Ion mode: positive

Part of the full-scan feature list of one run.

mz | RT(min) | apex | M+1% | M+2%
533.463 | 15.90 | 1.8e2 | - | -
547.471 | 15.90 | 1.7e2 | - | -
465.401 | 15.91 | 1.8e2 | - | -
482.422 | 15.92 | 2.4e2 | - | -
566.548 | 15.92 | 2.2e2 | 49 | -
524.500 | 15.92 | 2.1e2 | - | -
586.487 | 15.92 | 1.8e2 | - | -
509.463 | 15.96 | 1.7e2 | - | -
485.378 | 15.96 | 1.8e2 | - | -
487.376 | 15.96 | 1.7e2 | - | -
437.366 | 15.96 | 1.7e2 | - | -
445.329 | 15.97 | 2.1e2 | - | -
519.443 | 15.97 | 1.8e2 | - | -
538.516 | 15.99 | 2.2e2 | - | -
570.458 | 15.99 | 2.1e2 | - | -
489.397 | 15.99 | 2.1e2 | - | -
576.529 | 15.99 | 2.0e2 | - | -
535.473 | 15.99 | 1.9e2 | - | -
590.544 | 16.00 | 1.9e2 | - | -
537.498 | 16.00 | 1.7e2 | - | -
564.531 | 16.01 | 2.4e2 | - | -
614.482 | 16.01 | 1.9e2 | - | -
601.505 | 16.01 | 1.7e2 | - | -
560.492 | 16.02 | 1.7e2 | - | -
578.546 | 16.02 | 2.4e2 | - | -
563.508 | 16.02 | 1.7e2 | - | -
284.288 | 16.03 | 3.5e2 | - | -
536.501 | 16.03 | 2.3e2 | - | -
561.479 | 16.03 | 2.0e2 | - | -
453.398 | 16.03 | 1.7e2 | - | -
526.423 | 16.05 | 1.8e2 | - | -
503.420 | 16.05 | 1.7e2 | - | -
595.522 | 16.06 | 1.8e2 | - | -
559.471 | 16.06 | 1.7e2 | - | -
311.309 | 16.07 | 3.2e2 | 14 | -
532.438 | 16.07 | 2.1e2 | - | -
423.353 | 16.07 | 2.0e2 | - | -
548.489 | 16.07 | 1.8e2 | - | -
523.478 | 16.07 | 1.7e2 | - | -
310.301 | 16.07 | 1.1e3 | - | -
531.415 | 16.07 | 3.9e2 | - | -
524.494 | 16.07 | 2.1e2 | - | -
600.493 | 16.07 | 1.8e2 | - | -
606.578 | 16.07 | 1.8e2 | - | -
599.494 | 16.08 | 1.7e2 | - | -
465.399 | 16.10 | 2.1e2 | - | -
521.461 | 16.10 | 2.0e2 | - | -
426.387 | 16.10 | 1.7e2 | - | -
507.450 | 16.11 | 1.9e2 | - | -
587.489 | 16.11 | 1.7e2 | - | -
550.513 | 16.13 | 2.2e2 | - | -
552.532 | 16.13 | 2.1e2 | - | -
510.475 | 16.13 | 1.9e2 | - | -
468.403 | 16.13 | 1.9e2 | - | -
505.433 | 16.13 | 1.9e2 | - | -
533.461 | 16.13 | 1.8e2 | - | -
461.372 | 16.14 | 1.9e2 | - | -
479.417 | 16.14 | 1.8e2 | - | -
445.329 | 16.15 | 2.2e2 | - | -
614.496 | 16.15 | 2.2e2 | - | -
580.561 | 16.15 | 2.0e2 | - | -
493.434 | 16.15 | 1.8e2 | - | -
401.281 | 16.15 | 1.7e2 | 28 | -
433.342 | 16.15 | 1.7e2 | - | -
538.512 | 16.16 | 2.1e2 | - | -
487.381 | 16.16 | 1.9e2 | - | -
579.521 | 16.16 | 1.9e2 | - | -
501.401 | 16.16 | 1.7e2 | - | -
440.353 | 16.17 | 2.2e2 | - | -
454.383 | 16.17 | 2.1e2 | - | -
592.559 | 16.17 | 2.0e2 | - | -
534.482 | 16.17 | 1.9e2 | - | -
473.369 | 16.17 | 1.7e2 | - | -
550.518 | 16.18 | 2.0e2 | - | -
573.471 | 16.18 | 2.0e2 | - | -
600.500 | 16.18 | 1.9e2 | - | -
535.471 | 16.18 | 2.1e2 | - | -
523.469 | 16.18 | 2.0e2 | - | -
459.352 | 16.18 | 1.7e2 | - | -
336.317 | 16.22 | 3.5e2 | 31 | -
531.439 | 16.23 | 2.2e2 | - | -
547.458 | 16.23 | 2.2e2 | - | -
570.459 | 16.24 | 2.1e2 | - | -
507.452 | 16.24 | 1.7e2 | - | -
571.468 | 16.25 | 1.9e2 | - | -
489.392 | 16.26 | 2.3e2 | - | -
503.416 | 16.26 | 1.9e2 | - | -
519.448 | 16.26 | 1.8e2 | - | -
523.477 | 16.26 | 1.7e2 | - | -
435.357 | 16.27 | 2.2e2 | - | -
477.399 | 16.27 | 2.1e2 | - | -
491.418 | 16.27 | 1.9e2 | - | -
467.414 | 16.27 | 1.7e2 | - | -
566.542 | 16.28 | 1.9e2 | - | -
487.383 | 16.28 | 1.9e2 | - | -
562.515 | 16.28 | 1.7e2 | - | -
592.560 | 16.29 | 2.2e2 | - | -
563.493 | 16.29 | 2.0e2 | - | -
591.519 | 16.29 | 1.7e2 | - | -
589.494 | 16.29 | 1.7e2 | - | -
587.483 | 16.29 | 1.7e2 | - | -
529.425 | 16.30 | 2.2e2 | - | -
628.189 | 16.30 | 2.0e2 | 66 | 51
534.474 | 16.30 | 1.8e2 | - | -
550.511 | 16.31 | 2.1e2 | - | -
575.485 | 16.32 | 2.1e2 | - | -
599.494 | 16.32 | 1.7e2 | - | -
401.282 | 16.33 | 1.7e2 | - | -
513.403 | 16.33 | 1.7e2 | - | -
594.578 | 16.33 | 1.7e2 | - | -
482.412 | 16.34 | 2.1e2 | - | -
489.400 | 16.35 | 2.0e2 | - | -
482.418 | 16.35 | 1.9e2 | - | -
607.281 | 16.36 | 4.7e3 | 44 | 11
1213.571 | 16.36 | 2.0e2 | 64 | -
600.490 | 16.36 | 1.8e2 | - | -
606.275 | 16.37 | 9.6e2 | - | -
521.459 | 16.37 | 1.8e2 | - | -
595.535 | 16.37 | 1.7e2 | - | -
548.494 | 16.37 | 1.7e2 | - | -
550.504 | 16.40 | 1.9e2 | - | -
618.562 | 16.40 | 1.7e2 | - | -
549.472 | 16.40 | 2.1e2 | - | -
524.485 | 16.40 | 2.0e2 | - | -
538.515 | 16.40 | 1.8e2 | - | -
605.529 | 16.40 | 1.7e2 | - | -
564.518 | 16.42 | 2.1e2 | - | -
575.476 | 16.42 | 2.0e2 | - | -
876.654 | 16.42 | 2.0e2 | 62 | -
491.413 | 16.42 | 1.9e2 | - | -
543.440 | 16.42 | 1.8e2 | - | -
604.557 | 16.42 | 1.8e2 | - | -
586.487 | 16.42 | 1.8e2 | - | -
523.468 | 16.42 | 1.8e2 | - | -
559.470 | 16.42 | 1.7e2 | - | -
441.367 | 16.42 | 1.7e2 | - | -
577.501 | 16.43 | 1.9e2 | - | -
517.436 | 16.43 | 1.8e2 | - | -
437.370 | 16.43 | 1.7e2 | - | -
561.473 | 16.44 | 2.0e2 | - | -
484.379 | 16.45 | 2.8e2 | - | -
573.450 | 16.45 | 2.6e2 | - | -
832.622 | 16.46 | 2.6e2 | 51 | -
615.504 | 16.46 | 1.9e2 | - | -
507.444 | 16.46 | 1.7e2 | - | -
832.630 | 16.46 | 2.6e2 | 52 | -
547.452 | 16.46 | 2.2e2 | - | -
601.498 | 16.46 | 1.8e2 | - | -
536.489 | 16.47 | 2.1e2 | - | -
685.528 | 16.47 | 1.8e2 | - | -
533.460 | 16.47 | 1.8e2 | - | -
614.493 | 16.48 | 2.4e2 | - | -
600.491 | 16.48 | 1.8e2 | - | -
556.445 | 16.49 | 1.9e2 | - | -
788.601 | 16.50 | 3.2e2 | 56 | 29
487.382 | 16.50 | 1.8e2 | - | -
744.576 | 16.51 | 4.0e2 | 51 | 34
549.485 | 16.51 | 2.1e2 | - | -
593.521 | 16.52 | 2.0e2 | - | -
529.420 | 16.52 | 1.7e2 | - | -
537.469 | 16.53 | 1.9e2 | - | -
465.394 | 16.54 | 2.0e2 | - | -
524.476 | 16.54 | 1.8e2 | - | -
571.458 | 16.54 | 1.8e2 | - | -
557.446 | 16.54 | 1.7e2 | - | -
700.550 | 16.56 | 5.0e2 | 48 | 37
572.452 | 16.56 | 2.3e2 | - | -
559.463 | 16.56 | 2.0e2 | - | -
539.472 | 16.56 | 2.0e2 | - | -
604.544 | 16.56 | 1.9e2 | - | -
447.326 | 16.57 | 4.0e2 | - | -
547.462 | 16.57 | 2.0e2 | - | -
550.505 | 16.57 | 1.8e2 | - | -
587.485 | 16.57 | 1.8e2 | - | -
586.480 | 16.57 | 1.8e2 | - | -
557.453 | 16.57 | 1.7e2 | - | -
101.069 | 16.57 | 4.3e2 | - | -
563.484 | 16.57 | 2.1e2 | - | -
592.544 | 16.57 | 2.0e2 | - | -
551.484 | 16.57 | 2.0e2 | - | -
552.519 | 16.57 | 2.0e2 | - | -
468.397 | 16.57 | 1.8e2 | - | -
529.425 | 16.58 | 2.1e2 | - | -
633.543 | 16.58 | 1.7e2 | - | -
656.525 | 16.59 | 4.7e2 | 52 | 46
606.565 | 16.59 | 1.8e2 | - | -
617.467 | 16.60 | 2.0e2 | - | -
491.410 | 16.60 | 2.0e2 | - | -
613.498 | 16.61 | 2.7e2 | - | -
561.469 | 16.61 | 2.2e2 | - | -
551.489 | 16.61 | 1.9e2 | - | -
545.455 | 16.61 | 1.8e2 | - | -
615.501 | 16.61 | 1.7e2 | - | -
626.525 | 16.61 | 1.7e2 | - | -
612.500 | 16.62 | 4.8e2 | 58 | 53
537.467 | 16.62 | 2.1e2 | - | -
607.533 | 16.62 | 2.0e2 | - | -
548.486 | 16.62 | 1.8e2 | - | -
632.564 | 16.62 | 1.7e2 | - | -
568.472 | 16.63 | 4.3e2 | 57 | -
